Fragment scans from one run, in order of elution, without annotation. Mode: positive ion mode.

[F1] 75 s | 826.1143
125.9827	3
146.0618	8
159.0907	2
160.0711	4
166.0620	4
170.0621	3
188.0726	50
189.0750	6
205.0996	18
217.1227	4
266.1267	2
333.0012	3
333.1611	3
388.1218	3
391.0776	3
404.1587	3
439.1227	3
443.2133	3
524.2414	3
539.9954	6
566.1979	3
570.1946	3
616.7076	4
621.1763	4
621.8992	4
622.0285	100
622.6959	3
623.0305	17
623.1234	3
624.0473	5

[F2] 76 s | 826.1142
126.0923	3
146.0601	10
187.8994	3
187.9895	3
188.0718	39
189.0756	6
203.0991	3
205.0562	3
205.0974	11
228.1272	3
235.0309	2
246.1179	3
262.0698	3
274.0904	3
294.0950	3
305.1210	3
316.8992	3
357.1531	3
369.1213	3
395.1324	3
457.9822	3
493.5761	3
540.0067	3
544.0582	3
558.0195	3
584.3229	3
621.8892	2
622.0278	100
623.0338	17
623.9985	3
624.0475	4
644.0226	2
711.6937	3

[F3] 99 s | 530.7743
110.0695	14
120.0803	100
129.1027	19
136.0762	17
140.0709	13
155.0835	13
166.0611	33
184.0932	14
185.1277	16
186.1032	13
187.0702	14
189.0871	21
193.0975	13
201.1242	17
203.0749	12
213.1038	12
214.0613	12
215.1374	19
216.0911	14
219.1512	32
220.1535	13
226.0945	14
226.1178	20
245.0919	14
245.1132	14
258.1451	16
275.1694	16
292.1334	13
315.1288	15
352.1527	12
362.1771	17
368.1957	22
386.2000	16
451.2482	15
500.2824	22
528.2413	13

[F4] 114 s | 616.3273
84.0437	36
86.0946	35
129.0665	74
129.1022	43
130.0870	41
146.0939	46
147.1136	73
157.0966	49
173.1252	33
183.1494	49
185.0920	38
185.1291	29
185.1636	34
187.0723	49
197.1291	35
211.1193	32
212.1035	62
213.1593	49
229.1192	66
230.1142	82
234.1446	100
239.1140	45
240.0993	73
241.0894	30
243.1373	30
258.1097	29
286.1054	29
286.1392	67
342.1996	32
347.2290	43
353.2192	33
476.2693	44
525.2358	33
575.3386	42
606.3364	49
606.8345	30

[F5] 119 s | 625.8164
86.0964	4
102.0558	3
120.0803	11
129.1040	4
136.0768	7
143.1196	4
147.1133	6
156.0747	4
169.1346	4
171.1151	4
173.1309	4
185.1631	4
187.1446	18
188.1484	3
197.1303	4
213.1606	3
215.1393	8
217.1302	3
226.1203	5
229.1188	3
235.1100	5
245.1212	5
267.1458	4
270.1803	5
373.2122	5
393.9638	4
415.9745	3
477.9888	4
478.9937	4
540.0057	5
541.0090	14
542.0139	3
559.0199	4
622.0282	31
623.0311	100
624.0335	24

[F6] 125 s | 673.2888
86.0982	7
110.0699	7
120.0800	7
132.0966	5
133.0866	4
136.0759	9
159.0915	9
164.0698	5
171.0781	4
180.1033	8
185.1632	5
187.1121	5
187.1452	5
211.1432	5
215.1398	7
217.0966	5
227.1748	6
243.1331	7
277.1551	6
300.1264	6
316.1255	5
327.1346	5
343.1633	45
344.1726	100
345.1741	28
346.1856	5
462.2629	7
466.2306	4
469.2568	23
470.2582	6
548.2059	27
549.2065	8
550.2149	8
564.3201	4
658.2911	5
673.2886	78

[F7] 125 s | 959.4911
118.0861	7
155.0890	7
183.1548	11
228.1376	9
231.0780	7
246.1430	8
249.0629	7
295.1501	15
297.1006	10
328.1507	8
337.2508	16
352.1569	8
364.1631	9
412.2000	7
430.2149	7
440.2328	8
460.2460	8
462.2661	100
463.2696	17
464.2671	7
478.2553	9
480.2734	31
481.2827	18
482.2738	8
496.2791	8
498.2075	8
498.2880	25
499.2954	8
520.2767	10
635.3156	8
656.8470	10
662.3500	7
663.8730	8
706.3162	8
752.7219	8
839.9426	8

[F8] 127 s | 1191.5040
337.2524	12
338.2525	2
462.2666	100
463.2689	29
464.2695	6
465.2695	3
480.2764	58
481.2803	19
482.2791	6
498.2886	55
499.2903	20
500.2844	6
516.2980	14
517.3014	4
995.5673	4
1013.5757	10
1014.5753	7
1015.5846	2
1031.5875	12
1032.5884	6
1033.5851	4
1093.5361	2
1094.5339	2
1111.5426	8
1112.5436	6
1113.5349	3
1114.5405	2
1191.4918	2

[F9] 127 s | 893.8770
119.0922	2
126.0233	5
147.1174	2
156.0800	3
199.1495	2
201.1199	3
208.0663	5
279.1439	4
280.1478	2
297.1507	6
298.1534	3
319.2442	8
320.2426	2
327.1866	2
337.2518	24
338.2566	5
339.2430	3
342.1350	2
343.1616	2
352.1590	2
353.1595	2
462.2672	100
463.2690	32
464.2655	6
465.2675	2
478.2569	2
480.2767	37
481.2795	12
482.2771	5
498.2866	22
499.2888	11
500.2915	3
516.2951	9
885.9229	2

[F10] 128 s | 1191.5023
152.0758	4
207.0685	3
213.1303	4
248.0961	5
317.1471	4
319.2361	5
337.2535	8
338.2556	4
378.1658	5
401.1638	4
439.2225	4
461.8296	4
462.1960	4
462.2658	100
463.2697	25
464.2613	9
465.2669	4
480.2777	60
481.2845	20
482.2813	4
498.2863	41
499.2923	13
500.2906	8
516.2946	14
517.3034	6
520.2676	4
574.2857	4
595.3345	4
656.3386	4
1013.5798	7
1014.5692	11
1031.5862	10
1032.5885	7
1093.5378	3
1112.5438	5
1189.5872	3

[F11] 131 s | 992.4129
136.0758	18
155.0841	11
156.0828	14
188.0770	11
279.1409	11
291.1331	11
314.1519	14
315.1593	12
327.1349	12
342.1384	16
343.1631	13
344.1680	16
345.1782	11
468.2455	18
469.2451	15
505.2025	22
522.2362	12
562.2284	12
580.2366	17
590.2086	15
591.3167	16
593.3326	100
594.3323	53
595.3411	24
599.2871	14
634.2582	12
642.2483	14
760.3078	15
771.2482	13
771.3083	14
891.3737	12
947.4064	13
974.4010	31
975.4061	16
976.4137	19
992.4134	36

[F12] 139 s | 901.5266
86.0931	15
120.0802	26
173.1296	12
183.1492	31
201.1238	100
215.1407	13
217.1370	30
229.1189	56
230.1227	11
233.1643	13
235.1212	11
244.0903	11
245.1338	19
254.1453	12
261.1570	14
312.1941	14
344.1460	77
345.1478	13
348.1682	14
373.2792	13
377.1829	11
429.2363	15
457.2259	28
491.2086	13
495.2544	19
496.2337	11
604.2895	23
632.3141	10
729.3666	49
730.3680	19
731.3720	11
779.4651	22
779.9671	28
842.4562	22
893.4379	12
899.4821	11

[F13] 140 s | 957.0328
86.0942	14
101.0700	14
120.0801	20
147.0772	14
161.1351	14
181.1040	15
184.0783	16
186.1319	22
187.0719	17
197.1292	18
204.0965	21
209.0891	28
212.1018	37
213.0854	15
263.1394	23
282.1834	15
284.1224	26
285.1223	16
301.1513	100
302.1535	16
303.1740	14
305.1924	19
313.1541	13
316.1585	15
367.1686	15
373.2787	13
389.2156	15
395.2934	13
412.2654	16
439.2550	17
456.2904	13
469.2354	16
578.8286	14
707.3331	13
781.4047	13
826.4180	16

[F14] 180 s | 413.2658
98.0566	8
107.0850	6
109.1030	12
110.0793	7
116.0692	6
119.0892	7
131.0848	7
137.0468	6
137.1288	6
145.0991	6
157.1044	8
158.0931	9
159.1152	6
161.1295	6
165.0950	6
180.1415	7
189.1320	6
197.1344	6
210.1230	8
213.1676	9
217.1622	23
218.1641	7
235.1663	11
236.1729	6
246.1991	8
255.2124	18
261.0779	6
302.1611	6
311.2549	6
338.2582	6
347.2213	6
352.1019	6
381.7535	7
411.2549	8
411.3299	13
413.2625	100

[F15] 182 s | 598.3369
107.0830	4
109.0683	4
131.0370	4
134.0610	5
138.0538	4
140.0694	6
145.1016	6
146.0603	18
148.0388	6
162.0560	100
163.0591	12
171.1156	4
174.0608	6
176.0755	5
177.0317	6
189.1600	4
190.0500	57
191.0524	9
192.0703	4
199.1514	5
202.1212	5
208.0607	45
209.0652	5
227.1449	4
245.1519	7
255.1760	4
259.1714	5
285.1855	5
309.1390	4
337.2520	7
355.2634	28
356.2666	16
357.2693	6
413.2367	4
420.8150	4
595.3216	4

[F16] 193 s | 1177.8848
339.2687	5
357.2461	3
357.2804	100
358.2830	23
359.2852	2
375.2896	14
376.2932	3
785.5906	10
786.5942	5

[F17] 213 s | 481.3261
81.0699	3
104.1076	3
114.0593	3
119.0856	3
121.0322	4
130.0722	3
136.9329	3
141.0910	3
164.0664	4
168.0773	3
173.0996	3
177.1404	3
183.1016	3
187.8721	3
190.9581	3
205.1903	3
227.1778	3
231.1509	3
249.0758	3
250.1617	3
251.0629	4
271.1182	3
302.1438	3
323.1654	4
327.1295	3
400.2353	3
405.3028	3
406.1612	3
411.3237	3
416.2197	3
447.7905	4
454.1341	3
463.3164	7
478.2988	3
479.3100	5
481.3271	100

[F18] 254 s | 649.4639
95.0891	2
148.8808	2
150.0933	2
155.0082	3
156.1101	2
161.1285	2
177.1287	2
177.1552	2
179.1007	2
183.0720	2
184.0695	2
195.0275	2
219.1786	2
225.2131	2
256.2005	2
259.1971	2
271.2177	2
284.1808	2
295.2025	2
311.2035	2
313.0399	2
315.1752	2
319.2254	2
335.2173	12
336.2231	3
337.1961	2
337.2345	9
351.2404	2
353.2313	2
359.3015	2
386.2528	2
422.1150	2
443.1086	2
600.2769	2
636.5518	2
649.4652	100

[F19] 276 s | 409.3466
95.0861	26
105.0699	26
107.0856	37
109.1011	29
119.0852	31
121.1051	21
122.1048	16
123.1154	19
131.0854	27
133.1017	43
135.1180	31
145.1016	38
147.1155	29
149.1328	25
157.1027	25
159.1181	78
161.1323	17
171.1183	18
173.1325	30
174.1385	22
175.1458	22
177.1627	23
185.1342	21
187.1496	51
189.1647	49
199.1496	16
201.1657	87
202.1676	26
203.1798	32
215.1802	67
227.1814	23
241.1926	17
313.2550	16
391.3357	25
392.3325	18
409.3436	100

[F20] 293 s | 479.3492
95.0864	26
105.0689	11
107.0820	19
109.0995	17
121.1013	25
127.1163	12
131.0873	21
133.1020	17
135.1175	13
137.0985	11
147.1182	16
149.1340	17
159.1166	12
163.1530	12
173.1327	20
175.1493	33
176.0702	11
177.1658	13
187.1445	20
191.1412	16
191.1835	14
201.1640	36
205.1586	24
207.1808	19
213.1672	29
215.1826	25
219.1731	27
227.1856	14
241.1928	16
245.1923	17
273.2262	14
421.3454	21
422.3499	13
439.3610	25
440.3656	16
479.3520	100

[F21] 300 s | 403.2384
148.0761	15
151.0759	9
160.1164	9
173.0854	40
174.0922	52
175.0925	12
176.1063	11
186.0909	10
187.1014	12
188.1058	83
189.1121	18
198.0901	14
200.1038	11
202.1254	48
212.1079	16
213.1159	51
215.1227	11
216.1375	13
228.1400	100
229.1444	22
266.1512	11
291.1524	10
319.1485	14
332.1533	12
333.1603	26
345.1618	30
346.1624	14
347.1732	19
348.1839	18
359.1740	31
360.1765	18
373.1911	84
374.1931	23
387.2062	17
388.2130	33
403.2356	32

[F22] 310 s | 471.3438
96.0938	8
97.0998	7
105.0689	7
125.0636	7
152.0824	8
153.0740	6
159.1328	9
184.0803	6
185.1093	10
202.0618	9
241.1109	7
242.1192	7
243.1187	7
257.0428	7
267.1621	9
285.7273	8
321.2769	16
322.2775	11
326.1757	5
328.2306	11
329.1317	7
344.1830	16
345.1454	5
392.3745	7
427.2325	8
456.2615	13
469.3035	4
471.3437	100

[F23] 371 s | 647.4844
148.1189	3
195.0962	3
196.1054	3
205.0650	3
223.0935	2
238.0718	3
264.2797	2
280.1570	2
321.1855	3
333.2412	23
334.2054	4
334.2428	8
335.2437	3
337.2357	100
337.3545	3
338.2393	26
338.7311	2
339.2388	4
353.2241	3
377.2304	2
481.3717	2
520.2463	3
641.8033	2
645.4588	4
647.4835	31

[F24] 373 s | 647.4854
134.1002	4
165.1242	4
211.1531	5
219.1658	3
244.2217	3
269.2807	3
275.2060	4
317.2256	4
325.2236	4
333.1899	3
333.2406	21
334.2436	7
335.2546	4
337.1688	4
337.2352	100
338.1941	3
338.2417	39
339.2399	3
351.2096	3
351.2469	4
365.1770	3
367.2590	5
368.2459	4
405.2108	4
436.1361	4
644.4431	3
645.4673	3
647.4850	16

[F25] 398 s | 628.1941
149.0484	6
167.0559	19
168.0549	7
201.1147	6
207.0339	8
223.0652	64
224.0638	22
225.0445	53
226.0436	11
227.0382	6
267.0016	33
268.9793	10
281.0529	19
282.0550	14
283.0367	6
285.0097	35
286.0097	17
287.0061	8
297.0828	11
299.0634	88
300.0635	26
301.0579	13
303.0201	20
304.0239	7
341.0202	19
355.0687	100
356.0694	40
357.0695	29
358.0677	8
359.0288	33
360.0251	11
361.0240	8
371.0968	16
372.1003	9
373.0826	33
429.0896	11

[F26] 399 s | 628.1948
149.0454	7
167.0562	25
207.0351	10
208.0270	7
223.0643	67
224.0657	13
225.0444	59
226.0454	22
227.0327	6
267.0006	17
268.0049	7
268.9780	9
281.0524	18
282.0515	8
285.0107	39
286.0146	13
287.0055	5
297.0800	7
299.0616	79
300.0650	25
301.0601	14
302.0582	7
303.0189	19
304.0163	6
341.0175	9
355.0700	100
356.0696	50
357.0666	26
359.0287	28
360.0328	5
361.0340	8
371.1012	14
372.0976	8
373.0826	14
374.0866	14
429.0932	12

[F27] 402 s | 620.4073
125.9890	8
208.9660	6
224.9828	6
245.9292	7
267.9373	7
269.9401	15
270.0061	7
272.9363	6
274.9294	9
285.9340	7
287.9414	6
289.9433	13
291.9415	7
309.9462	7
311.9500	11
331.9568	15
333.9466	15
351.9612	6
353.9563	6
372.9490	6
373.9695	7
393.9743	35
395.9739	9
411.9840	8
413.9072	8
413.9746	19
415.9704	20
455.9861	24
457.9807	11
475.9930	24
477.9893	43
493.9807	11
540.0071	100
541.0161	8
558.0166	33
620.4141	6

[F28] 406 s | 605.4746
97.0995	1
119.0881	1
141.1690	2
158.9719	1
159.1201	2
160.8985	2
184.8869	2
202.1466	2
216.9272	1
242.8588	2
292.1584	1
297.9734	1
307.2231	30
308.2266	7
310.2364	1
311.2842	1
314.0554	2
316.8459	1
321.1913	1
321.2413	13
322.2405	6
323.2461	1
324.8500	1
328.0919	1
332.8304	1
494.3018	1
500.1587	1
561.5684	1
570.7938	1
573.1989	1
605.4731	100

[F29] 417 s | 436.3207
119.0925	3
171.1084	3
184.8909	9
188.1077	20
203.1266	6
216.1355	11
217.1474	22
218.1529	5
228.1407	3
280.1347	5
282.1298	5
282.1500	3
295.1533	4
308.1662	7
309.1688	6
320.1992	4
322.2065	3
323.1921	3
324.1980	13
325.2011	4
334.2061	4
336.1959	36
337.1980	10
338.2041	5
350.2136	6
351.2170	4
364.2272	100
365.2326	38
366.2407	6
379.2458	5
380.2586	56
381.2630	10
382.2622	3
420.2895	5
434.3074	5
436.3175	22

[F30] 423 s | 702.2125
149.0455	8
167.0560	27
223.0643	63
224.0654	10
225.0439	26
226.0441	7
239.0960	4
267.0002	7
281.0525	13
282.0520	5
285.0101	39
286.0098	8
297.0823	9
298.0815	5
299.0624	77
300.0611	23
301.0609	9
303.0206	16
304.0227	5
341.0183	18
342.0207	8
343.0154	5
355.0704	100
356.0712	34
357.0681	22
359.0287	66
360.0286	20
361.0264	10
371.1002	25
372.1024	12
373.0833	14
374.0822	8
429.0882	19
430.0869	9
431.0888	10
445.1167	6

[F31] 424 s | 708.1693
109.0953	10
149.0489	15
168.0607	15
169.0539	15
223.0650	37
224.0657	35
225.0559	25
226.0466	9
227.0431	20
239.0906	11
285.0094	19
286.0097	22
287.0102	24
288.0104	10
299.0680	21
300.0616	17
301.0606	49
302.0584	17
303.0567	13
304.0260	9
355.0723	26
356.0712	34
357.0687	52
358.0674	40
359.0325	20
359.0658	14
360.0343	13
361.0246	31
362.0267	24
372.1064	14
373.0990	12
374.0840	14
375.0764	12
432.0870	34
447.1235	12
708.1697	100

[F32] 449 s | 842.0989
99.0697	38
115.0740	43
117.0894	69
138.9092	37
157.1245	45
206.8930	68
215.1482	44
216.9222	37
226.9533	52
233.1262	36
276.9331	35
313.1940	50
331.1797	36
331.2072	49
389.2510	100
429.2904	45
441.5340	39
446.2939	31
447.2947	47
448.2670	33
448.3060	32
494.9665	33
503.3162	31
525.8021	31
525.8386	33
563.3770	55
564.3774	43
565.3999	32
608.9880	36
621.4213	42
622.4050	34
662.4485	31
679.4662	44
737.4980	41
795.5516	42
837.8099	43

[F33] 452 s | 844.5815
97.0605	9
117.0916	16
158.9669	8
175.1333	16
186.1239	11
206.1355	9
212.1398	8
216.9195	9
233.1771	23
255.1697	8
291.2169	7
292.8668	8
292.8907	9
318.9763	7
331.2130	14
354.8917	7
371.2497	9
389.1817	8
389.2537	15
447.2982	16
488.9240	7
503.3315	9
505.3374	20
546.3716	8
561.3738	7
563.3718	13
598.5312	7
609.8036	7
621.4257	10
679.4515	9
680.4483	10
737.5019	9
784.1584	7
795.5411	10
840.6188	8
844.5770	100

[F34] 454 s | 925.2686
149.0431	8
167.0553	12
216.9250	14
221.0865	9
223.0644	16
225.0493	8
226.9402	7
266.9975	8
268.9850	9
281.0544	11
285.0121	20
285.9954	8
287.0125	7
299.0615	38
301.0540	7
303.0202	15
341.0196	17
342.0164	8
343.0141	8
355.0297	12
355.0701	100
356.0700	32
357.0692	23
359.0271	41
360.0319	20
361.0255	7
362.0351	9
371.0994	57
372.0985	21
373.0830	18
374.0656	7
375.0779	10
429.0879	22
430.0931	13
445.1183	11
446.1142	15

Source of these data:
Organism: Mus musculus
MS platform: impact
Genotype: ApoE knockout
Material: feces
Title: ApoE-Knockout Mice Hypoxia Antibiotics
